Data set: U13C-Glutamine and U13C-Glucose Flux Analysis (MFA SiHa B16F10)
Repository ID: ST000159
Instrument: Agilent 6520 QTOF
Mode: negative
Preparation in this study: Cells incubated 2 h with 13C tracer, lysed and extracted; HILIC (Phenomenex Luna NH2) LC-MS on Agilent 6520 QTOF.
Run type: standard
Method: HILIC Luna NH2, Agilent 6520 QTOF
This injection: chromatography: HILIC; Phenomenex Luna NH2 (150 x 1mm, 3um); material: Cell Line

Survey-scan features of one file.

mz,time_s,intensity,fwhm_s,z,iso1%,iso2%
748.678,871,4.4e3,11,-,-,-
338.897,871,3.7e3,7,-,-,-
322.869,878,3.6e3,9,-,-,-
395.880,878,3.5e3,15,-,-,-
672.714,880,3.6e3,29,-,-,-
416.826,882,3.3e3,12,-,-,-
276.878,885,7.0e3,16,-,-,-
672.721,885,3.4e3,13,-,-,-
957.981,892,3.7e3,11,-,-,-
258.926,892,3.3e3,6,-,-,-
474.846,895,1.2e4,10,-,-,-
535.811,897,3.7e3,74,-,-,-
337.900,904,6.0e3,167,-,-,-
395.875,904,4.4e3,37,-,-,-
474.844,911,1.3e4,149,-,-,-
504.816,912,3.4e3,38,-,-,-
335.905,914,5.8e3,152,-,-,-
356.855,914,3.4e3,63,-,-,-
256.871,918,3.6e3,100,-,-,-
441.801,918,3.4e3,55,-,-,-
493.801,919,8.2e3,133,-,-,-
594.779,920,4.2e3,101,-,-,-
672.711,920,4.1e3,27,-,-,-
394.906,922,3.9e3,283,-,-,-
671.707,923,4.6e3,80,-,-,-
391.966,924,3.3e3,62,-,-,-
434.832,926,4.0e3,96,-,-,-
805.995,927,4.7e3,8,-,-,-
808.648,929,4.2e3,55,-,-,-
433.837,930,6.6e3,10,-,-,-
494.799,932,4.3e3,66,1,26,-
396.867,933,1.8e4,169,-,-,-
474.842,933,1.3e4,34,-,-,-
258.925,933,3.8e3,61,-,-,-
504.817,933,3.6e3,13,-,-,-
214.915,934,1.2e4,141,-,-,-
374.866,934,5.2e3,144,-,-,-
476.842,935,3.9e3,148,-,-,-
363.825,936,4.9e3,49,-,-,-
296.889,937,4.4e3,154,-,-,-
490.804,938,8.7e4,164,-,-,-
336.900,938,2.5e4,183,1,25,20
508.814,938,1.3e4,163,-,-,-
630.748,938,1.2e4,148,-,-,-
629.748,938,1.2e4,76,-,-,-
275.881,938,1.1e4,77,-,-,-
295.890,938,1.0e4,153,-,-,-
672.714,938,4.8e3,58,-,-,-
957.972,938,4.3e3,55,-,-,-
473.847,938,3.6e3,262,-,-,-
690.724,938,3.1e3,74,-,-,-
292.892,939,4.1e5,176,-,-,-
370.870,939,2.5e5,179,-,-,-
352.859,939,1.9e5,175,1,24,-
232.925,939,1.7e5,186,-,-,-
310.903,939,1.6e5,182,1,19,-
430.837,939,1.1e5,164,1,30,-
412.826,939,1.0e5,169,1,30,26
294.890,939,6.5e4,176,-,-,-
274.882,939,5.4e4,167,-,-,-
372.868,939,5.3e4,176,-,-,-
550.771,939,5.2e4,149,1,41,38
172.958,939,4.2e4,923,-,-,-
492.802,939,3.0e4,158,1,28,-
233.925,939,2.8e4,179,-,-,-
234.923,939,2.2e4,183,-,-,-
154.948,939,1.9e4,850,-,-,-
196.904,939,9.4e3,170,-,-,-
670.704,939,9.0e3,135,-,-,-
256.961,939,7.2e3,57,-,-,-
475.843,939,5.4e3,69,-,-,-
313.901,939,4.9e3,167,-,-,-
749.682,939,4.5e3,83,-,-,-
334.937,939,4.2e3,77,-,-,-
335.904,940,7.5e3,27,-,-,-
316.929,941,6.3e3,301,1,28,-
398.865,941,4.3e3,114,-,-,-
356.857,941,3.6e3,20,-,-,-
399.841,941,3.4e3,46,1,33,-
373.867,943,1.1e4,63,-,-,-
404.981,943,5.3e3,87,-,-,-
334.848,943,4.8e3,88,-,-,-
253.021,943,3.6e3,98,-,-,-
509.812,944,5.3e3,63,-,-,-
450.929,944,4.8e3,7,-,-,-
808.647,944,4.7e3,10,-,-,-
322.867,944,4.4e3,326,-,-,-
535.808,944,3.9e3,7,-,-,-
214.913,945,1.0e4,6,-,-,-
363.823,945,4.5e3,10,1,37,-
510.811,946,5.1e3,152,-,-,-
456.835,946,4.8e3,164,-,-,-
476.839,946,3.4e3,7,-,-,-
334.935,947,3.5e3,7,-,-,-
354.855,948,3.6e4,7,-,-,-
296.887,948,4.3e3,7,-,-,-
330.997,949,6.0e3,7,-,-,-
504.814,949,3.3e3,7,-,-,-
311.905,952,3.1e4,8,-,-,-
492.806,952,2.8e4,5,-,-,-
